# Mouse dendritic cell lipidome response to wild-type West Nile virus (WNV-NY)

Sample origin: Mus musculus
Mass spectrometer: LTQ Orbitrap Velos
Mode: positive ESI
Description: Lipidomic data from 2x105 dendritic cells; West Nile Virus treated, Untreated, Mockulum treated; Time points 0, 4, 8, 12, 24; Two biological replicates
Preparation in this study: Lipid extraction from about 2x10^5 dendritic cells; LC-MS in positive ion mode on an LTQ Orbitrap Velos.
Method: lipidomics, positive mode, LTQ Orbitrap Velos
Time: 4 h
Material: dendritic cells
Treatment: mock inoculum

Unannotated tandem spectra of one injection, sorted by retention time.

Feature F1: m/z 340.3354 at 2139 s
# mz Relative
109.104 14.2
111.138 12.9
125.134 8.1
158.011 6.9
171.974 9.6
182.023 8.0
237.193 7.2
239.123 8.6
242.128 6.2
243.192 8.1
252.224 10.9
267.119 10.2
268.237 6.8
269.204 37.9
280.216 6.7
285.170 14.3
294.306 14.3
296.204 6.2
304.342 14.4
305.288 21.5
322.296 100.0
323.316 74.6

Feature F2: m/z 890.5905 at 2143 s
# mz Relative
270.306 12.2
474.134 4.1
621.364 100.0
786.265 5.6
855.652 5.8
872.538 4.9
873.595 5.1
882.172 7.6

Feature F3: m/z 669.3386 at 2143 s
# mz Relative
181.027 19.8
245.096 7.7
283.111 12.6
313.122 29.9
369.185 100.0
557.210 47.6
613.273 85.3
624.324 7.7
669.335 39.1

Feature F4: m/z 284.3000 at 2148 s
# mz Relative
150.154 4.7
164.115 4.2
171.160 4.0
185.216 4.8
247.273 6.1
248.223 36.2
249.226 55.5
266.253 74.9
267.269 100.0

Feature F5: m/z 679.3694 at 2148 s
# mz Relative
184.107 27.5
253.126 26.1
260.246 28.0
286.256 18.7
323.346 33.5
327.150 53.9
365.345 31.7
372.348 25.2
398.087 43.1
469.359 46.3
549.207 37.2
594.180 39.3
594.947 96.0
605.436 28.9
616.331 25.5
621.634 91.3
623.611 35.9
637.170 37.5
647.360 22.3
661.851 50.5
662.639 100.0
669.142 19.9

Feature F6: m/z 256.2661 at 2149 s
# mz Relative
97.000 27.4
112.067 27.2
116.153 15.5
123.154 38.4
135.097 20.9
137.150 50.0
141.154 19.7
164.188 11.3
170.958 27.4
178.177 14.3
180.027 34.4
201.168 22.9
209.260 24.8
212.268 10.7
213.180 16.1
219.212 25.0
224.212 18.5
228.053 100.0
229.025 12.4
239.192 86.4

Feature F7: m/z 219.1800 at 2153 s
# mz Relative
121.158 20.0
135.071 25.0
137.154 7.4
140.988 74.8
145.117 16.6
149.024 68.5
163.204 100.0
173.136 8.7
177.125 16.5
191.177 25.2
201.182 37.4
202.165 5.4
203.195 93.9

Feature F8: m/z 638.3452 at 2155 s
# mz Relative
581.337 16.0
582.289 100.0
621.336 13.4

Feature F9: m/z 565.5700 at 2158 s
# mz Relative
271.197 6.7
279.183 4.3
282.229 35.5
283.233 11.4
284.250 22.5
335.203 15.9
453.125 4.8
509.202 100.0
547.649 4.9
548.454 5.4

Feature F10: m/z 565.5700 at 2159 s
# mz Relative
215.088 4.7
271.129 11.5
279.062 5.6
281.265 4.5
282.205 38.4
283.244 11.3
284.253 23.7
335.207 15.5
453.093 7.4
509.181 100.0
548.452 7.1

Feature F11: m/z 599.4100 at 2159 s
# mz Relative
179.049 5.0
219.176 87.6
220.179 100.0
221.182 38.9

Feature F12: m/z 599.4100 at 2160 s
# mz Relative
219.169 85.0
220.156 100.0
221.164 40.1
526.360 5.3
581.285 7.0
582.341 33.2

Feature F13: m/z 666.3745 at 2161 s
# mz Relative
271.208 6.7
279.117 8.7
335.180 10.2
433.158 4.9
453.127 6.2
509.190 36.7
565.252 15.1
621.315 100.0

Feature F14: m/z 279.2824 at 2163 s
# mz Relative
122.965 5.9
149.103 19.9
162.136 4.6
167.031 19.2
177.088 14.1
187.158 4.3
195.139 7.4
196.185 4.5
205.145 54.8
207.243 5.2
215.215 11.3
219.192 9.4
221.200 9.8
223.101 35.8
261.269 100.0
262.270 34.5
263.294 30.5
264.277 7.6

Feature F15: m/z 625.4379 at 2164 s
# mz Relative
219.224 100.0
343.186 18.1
344.249 16.1
369.184 10.5
406.317 32.5
407.170 30.9
417.238 10.7
418.282 47.0
419.309 55.1
434.280 10.6
447.216 11.9
512.208 13.7
513.354 22.4
547.513 11.5
551.305 14.8
565.597 30.6
567.647 15.2
568.350 29.8
569.396 64.6
593.405 11.6
608.207 60.4
616.617 33.8

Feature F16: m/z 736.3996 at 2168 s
# mz Relative
546.220 100.0
547.233 13.2

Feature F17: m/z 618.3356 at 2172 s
# mz Relative
95.012 5.8
125.915 5.1
190.905 5.5
249.201 6.6
336.186 25.8
353.204 4.9
369.184 20.8
409.911 5.6
424.770 5.1
441.993 9.4
458.765 5.2
464.134 5.5
508.833 5.5
516.827 6.0
561.321 6.8
618.328 100.0

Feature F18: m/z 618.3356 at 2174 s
# mz Relative
336.294 78.7
345.230 26.8
347.722 28.2
362.243 21.9
397.391 23.7
400.149 29.5
434.256 23.6
441.434 24.5
516.084 27.5
555.457 35.5
561.476 71.0
562.377 92.5
567.574 27.9
576.059 23.6
579.698 27.6
583.055 25.1
590.765 27.0
596.779 44.1
600.645 51.9
601.416 100.0
602.242 38.8
608.801 28.9

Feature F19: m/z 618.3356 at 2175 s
# mz Relative
263.171 17.3
318.250 19.2
336.211 100.0
337.209 23.4
369.248 46.4
370.193 31.1
400.140 21.1
434.088 15.6
443.402 20.1
485.365 32.3
533.384 32.4
540.941 20.6
542.520 16.7
546.076 21.5
555.814 34.2
560.450 21.1
561.431 32.8
562.238 63.1
573.618 17.3
583.493 27.9
600.327 81.8
601.316 66.8

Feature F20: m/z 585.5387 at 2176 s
# mz Relative
296.065 8.3
305.244 18.0
311.339 74.3
340.271 12.3
353.020 13.7
354.132 17.5
363.205 10.7
368.192 30.6
407.312 8.9
421.389 10.3
453.389 10.0
524.031 10.0
525.452 25.7
526.210 8.3
529.207 21.2
540.540 14.5
543.257 11.2
550.443 9.7
567.833 87.3
568.542 79.6
577.051 100.0
577.724 30.2

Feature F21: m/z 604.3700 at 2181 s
# mz Relative
166.017 46.4
167.075 10.6
168.118 5.6
223.059 10.2
241.070 26.9
279.128 65.4
297.146 16.8
335.177 22.3
343.139 16.0
375.069 5.1
384.227 40.8
385.192 94.1
386.222 100.0
387.077 9.1
399.123 11.9
493.181 40.8
545.437 7.7
546.370 49.7
549.210 56.4
586.176 10.8
586.790 9.5
587.434 14.5

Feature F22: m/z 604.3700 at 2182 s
# mz Relative
165.986 18.3
167.021 6.2
222.987 3.9
241.108 5.6
279.185 18.5
297.216 10.3
321.250 3.7
335.192 6.9
353.248 5.4
361.089 2.6
384.132 9.8
385.204 28.3
386.171 21.7
387.215 2.9
399.204 3.4
437.025 4.6
493.202 11.1
546.446 13.4
549.310 8.9
586.480 7.6
587.342 4.4
604.366 100.0

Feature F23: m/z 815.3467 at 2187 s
# mz Relative
195.002 100.0
195.882 4.0
640.463 5.2
727.697 5.2
759.551 4.3
797.458 17.3
798.297 7.2

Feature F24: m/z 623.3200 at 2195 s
# mz Relative
242.157 4.7
271.159 6.6
272.180 7.2
273.212 5.2
335.188 6.7
336.156 7.1
337.316 9.3
361.183 5.2
417.155 28.1
433.160 14.9
434.177 24.1
435.161 10.5
510.231 16.2
511.206 29.6
566.327 23.8
567.272 100.0

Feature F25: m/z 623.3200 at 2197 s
# mz Relative
271.259 4.3
272.233 8.3
273.170 4.5
280.035 4.8
335.218 4.2
336.250 9.7
337.131 7.6
361.089 5.4
417.190 30.9
433.162 13.7
434.121 27.5
435.110 11.8
509.234 4.1
510.194 21.4
511.202 32.7
566.264 25.4
567.274 100.0
623.324 69.9

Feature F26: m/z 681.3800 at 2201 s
# mz Relative
399.262 8.5
447.532 10.0
463.318 9.8
479.269 9.7
547.008 27.5
556.357 8.9
578.336 9.8
581.545 8.4
587.317 9.1
596.628 11.5
618.563 13.2
621.915 9.8
622.521 100.0
623.534 24.7
636.445 54.2
641.078 15.0
646.519 14.1
651.037 8.4
660.039 9.4
663.404 22.0
664.321 24.8
673.104 63.0

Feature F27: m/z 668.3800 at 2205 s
# mz Relative
510.193 10.3
511.195 15.5
566.256 5.4
567.258 15.6
622.320 12.6
623.322 100.0

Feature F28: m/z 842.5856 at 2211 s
# mz Relative
351.239 21.8
425.425 45.6
489.583 24.8
491.382 21.1
512.202 24.7
573.478 30.2
585.591 22.3
592.348 24.3
613.624 23.8
624.360 22.4
714.803 54.4
723.597 42.2
739.573 31.5
778.517 27.0
781.889 53.9
786.540 31.1
800.148 26.8
804.296 37.3
821.345 52.2
823.329 21.0
824.440 100.0
833.811 29.3

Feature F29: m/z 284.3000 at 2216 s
# mz Relative
102.113 5.0
165.136 5.0
172.151 5.1
200.139 7.1
213.223 5.6
247.295 8.7
248.236 14.1
249.282 50.9
266.238 28.8
267.266 100.0

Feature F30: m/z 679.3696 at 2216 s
# mz Relative
233.136 10.1
271.117 14.5
301.154 13.3
321.386 19.9
337.223 27.0
349.349 10.6
377.242 25.7
382.744 40.1
484.885 31.4
486.399 15.6
505.544 23.8
536.797 53.0
618.777 17.4
619.393 17.8
621.207 17.2
623.467 26.8
626.578 11.2
634.206 20.2
650.247 17.6
661.388 52.9
662.552 32.9
668.104 100.0

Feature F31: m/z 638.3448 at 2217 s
# mz Relative
337.026 4.0
354.195 4.8
393.090 9.5
394.093 7.8
525.182 8.9
526.187 24.6
581.244 12.3
582.249 100.0

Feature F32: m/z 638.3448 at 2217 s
# mz Relative
581.278 16.5
582.250 100.0
583.234 4.3
621.286 15.5

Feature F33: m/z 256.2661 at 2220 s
# mz Relative
88.114 73.5
117.114 9.8
144.173 23.0
148.136 17.4
170.997 14.0
172.158 30.2
180.118 9.5
193.224 9.7
199.138 30.9
200.095 21.2
202.258 8.1
203.242 13.5
210.178 10.0
220.238 43.8
224.195 10.7
228.208 40.4
238.225 100.0
239.227 37.0

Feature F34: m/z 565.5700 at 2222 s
# mz Relative
215.177 4.7
271.198 10.3
282.239 32.1
283.256 6.4
284.294 20.1
309.298 6.4
335.113 15.5
453.127 10.4
509.194 100.0
510.152 4.1

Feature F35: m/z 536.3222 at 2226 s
# mz Relative
281.034 4.4
296.256 31.6
314.268 100.0
315.216 11.8
503.091 7.2
519.106 26.0
520.237 4.6

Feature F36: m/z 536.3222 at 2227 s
# mz Relative
222.973 5.2
283.923 5.2
296.245 26.2
314.266 100.0
315.227 9.0
503.081 7.0
519.171 22.9
520.130 4.1

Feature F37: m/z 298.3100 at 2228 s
# mz Relative
98.114 4.1
152.065 4.9
184.209 4.3
185.184 5.2
206.958 5.9
238.281 4.1
239.260 8.7
242.145 7.4
262.268 13.3
263.281 44.5
266.273 12.8
280.185 72.5
281.192 100.0
289.724 4.3

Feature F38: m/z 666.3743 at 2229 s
# mz Relative
271.208 6.4
279.116 8.7
335.180 10.9
433.157 4.6
453.126 6.3
509.189 39.3
565.252 15.8
621.315 100.0

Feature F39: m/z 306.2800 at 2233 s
# mz Relative
96.119 19.3
125.146 9.9
137.997 9.1
152.155 9.8
162.099 7.5
163.074 9.1
164.169 8.0
166.190 42.6
180.192 14.6
201.178 21.6
208.157 21.9
222.136 6.9
227.154 15.2
229.047 16.7
235.227 7.4
246.305 7.5
268.254 11.2
276.280 5.9
278.099 30.2
288.290 97.9
289.321 100.0
306.284 87.5

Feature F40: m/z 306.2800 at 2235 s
# mz Relative
163.091 15.4
166.139 5.8
194.124 22.2
207.020 5.4
216.101 15.3
243.146 10.0
250.275 8.0
271.246 7.7
274.097 6.6
275.226 12.9
288.265 83.1
289.235 100.0
297.131 12.2

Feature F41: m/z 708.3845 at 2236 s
# mz Relative
291.346 13.4
292.260 20.0
434.053 8.2
621.331 100.0
663.469 72.1
664.504 4.9
667.347 39.2
678.464 17.1

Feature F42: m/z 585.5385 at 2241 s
# mz Relative
217.264 10.6
279.316 8.7
299.082 14.2
302.132 18.2
309.258 8.9
311.199 72.8
312.260 42.7
323.203 10.6
336.952 11.9
441.391 9.7
443.260 11.3
503.428 11.8
522.530 14.6
525.257 15.7
526.298 11.8
529.226 84.4
547.325 13.1
564.462 35.6
567.320 83.1
568.301 100.0
569.296 41.6
577.040 52.2

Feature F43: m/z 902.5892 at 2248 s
# mz Relative
231.289 7.8
287.223 12.4
311.310 25.8
377.203 7.9
501.525 18.1
597.354 10.6
603.714 29.9
605.921 12.4
621.405 29.6
632.603 10.9
643.602 21.3
650.495 8.8
667.215 9.6
684.393 7.5
691.570 10.3
696.333 10.0
817.555 9.5
867.464 11.9
870.854 8.8
872.390 8.3
884.741 20.3
885.681 100.0

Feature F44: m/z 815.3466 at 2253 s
# mz Relative
194.933 100.0
755.564 4.1
797.514 11.6
798.590 6.4

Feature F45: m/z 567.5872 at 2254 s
# mz Relative
281.178 5.7
283.297 15.8
284.294 100.0
285.213 7.2
337.248 6.4
423.425 12.6
455.281 5.1
495.507 41.3
496.548 4.1
509.556 6.5
510.282 7.6
511.241 25.6
549.620 38.7
550.536 12.0

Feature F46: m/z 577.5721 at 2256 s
# mz Relative
240.799 4.4
252.280 4.4
265.259 5.3
279.322 5.3
282.248 100.0
295.202 5.1
296.272 83.5
311.325 6.5
386.700 5.2
516.071 4.4
518.265 4.0
521.365 6.2
559.441 18.2
560.349 11.1
561.088 5.5
565.912 8.8
566.978 5.3
569.023 53.3

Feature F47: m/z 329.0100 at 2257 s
# mz Relative
98.985 100.0
116.969 4.8
137.097 24.9
149.134 4.7
174.993 12.5
176.991 5.8
195.038 18.6
205.196 9.1
268.266 8.2

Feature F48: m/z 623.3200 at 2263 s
# mz Relative
147.118 2.7
148.122 1.7
189.166 1.1
190.169 0.8
239.049 0.8
244.999 2.1
295.112 1.0
296.115 1.3
321.030 0.9
377.094 1.8
378.099 2.3
379.100 1.1
433.158 10.3
434.161 19.2
435.163 11.2
623.323 100.0

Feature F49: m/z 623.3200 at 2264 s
# mz Relative
242.197 6.1
271.216 5.4
272.233 8.7
273.284 5.1
335.174 8.4
336.246 7.8
337.160 7.7
361.121 4.2
378.172 4.4
417.208 34.3
433.169 17.5
434.176 28.6
435.174 12.6
510.267 19.3
511.233 34.1
566.353 29.6
567.325 100.0

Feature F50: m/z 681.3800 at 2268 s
# mz Relative
221.184 26.8
300.068 11.4
322.183 15.2
327.193 11.4
353.199 14.4
376.360 13.2
426.782 17.4
475.143 24.3
536.126 13.5
546.890 16.1
606.365 12.6
618.291 11.5
621.234 39.8
622.356 100.0
627.044 10.9
628.936 12.5
636.457 21.3
645.211 15.9
649.415 26.8
664.510 13.4
668.443 32.6
673.097 44.7

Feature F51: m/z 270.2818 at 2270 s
# mz Relative
109.039 5.0
158.188 100.0
159.121 13.3
215.228 5.4
253.243 16.2

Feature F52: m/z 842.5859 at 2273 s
# mz Relative
183.972 24.4
237.145 25.8
311.344 23.6
320.210 26.2
326.276 30.6
344.211 29.8
393.667 38.2
559.514 58.7
616.623 24.8
673.541 34.3
704.262 25.0
741.704 47.4
757.675 32.5
763.349 23.9
783.002 57.9
783.793 29.4
794.106 89.6
807.818 27.7
825.584 100.0
830.957 34.5
831.866 33.8
833.304 41.3

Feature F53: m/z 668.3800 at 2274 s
# mz Relative
223.054 4.3
279.116 5.5
280.120 6.4
336.183 4.9
434.160 4.6
454.128 4.2
455.131 6.3
510.193 17.6
511.195 29.1
567.258 9.8
622.318 12.0
623.322 100.0

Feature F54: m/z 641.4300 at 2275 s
# mz Relative
219.176 100.0
289.936 4.1
373.846 4.6
410.924 4.8
585.254 7.1

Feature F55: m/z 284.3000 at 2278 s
# mz Relative
144.136 4.5
227.276 10.4
248.301 26.2
266.246 63.3
267.327 100.0

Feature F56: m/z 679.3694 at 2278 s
# mz Relative
194.025 10.9
331.769 16.3
419.313 17.0
423.272 11.1
485.487 22.2
495.345 42.7
503.601 16.3
533.402 42.9
539.461 12.2
545.464 15.7
549.309 10.1
562.102 62.7
562.962 10.5
607.470 85.3
621.642 100.0
623.325 17.6
634.428 22.5
635.283 17.9
640.634 24.8
661.479 35.1
662.775 49.2
670.615 54.5

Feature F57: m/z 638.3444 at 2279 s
# mz Relative
393.090 9.8
394.092 8.7
525.182 9.2
526.186 26.9
581.245 11.3
582.249 100.0

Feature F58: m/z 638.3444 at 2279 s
# mz Relative
581.279 14.2
582.236 100.0
621.346 22.3

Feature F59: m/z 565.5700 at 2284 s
# mz Relative
241.189 5.3
271.210 10.0
279.077 4.9
281.342 5.0
282.256 22.0
284.252 15.7
309.285 5.1
335.150 19.7
453.133 8.6
509.180 100.0
510.193 4.3

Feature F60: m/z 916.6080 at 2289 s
# mz Relative
297.126 14.1
309.295 19.6
539.473 6.8
571.475 23.6
582.431 5.6
621.328 42.4
623.249 7.1
637.279 27.2
673.177 10.6
730.168 6.3
771.455 21.4
831.325 11.8
856.045 16.3
860.669 7.3
881.262 19.0
892.190 18.6
899.518 100.0
904.264 41.8

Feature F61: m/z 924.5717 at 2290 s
# mz Relative
259.074 24.5
505.794 15.0
608.252 23.9
628.367 30.5
632.741 54.7
653.543 84.5
655.686 54.7
677.326 46.9
706.365 43.2
839.402 100.0
840.298 39.9
866.692 21.4
879.329 34.6
911.712 92.0
915.207 63.1

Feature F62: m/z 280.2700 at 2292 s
# mz Relative
245.216 40.2
262.280 7.8
263.209 100.0

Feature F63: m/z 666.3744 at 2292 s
# mz Relative
271.208 7.1
279.117 8.6
335.180 11.0
433.158 4.5
453.126 6.6
509.189 38.5
565.253 16.2
621.315 100.0
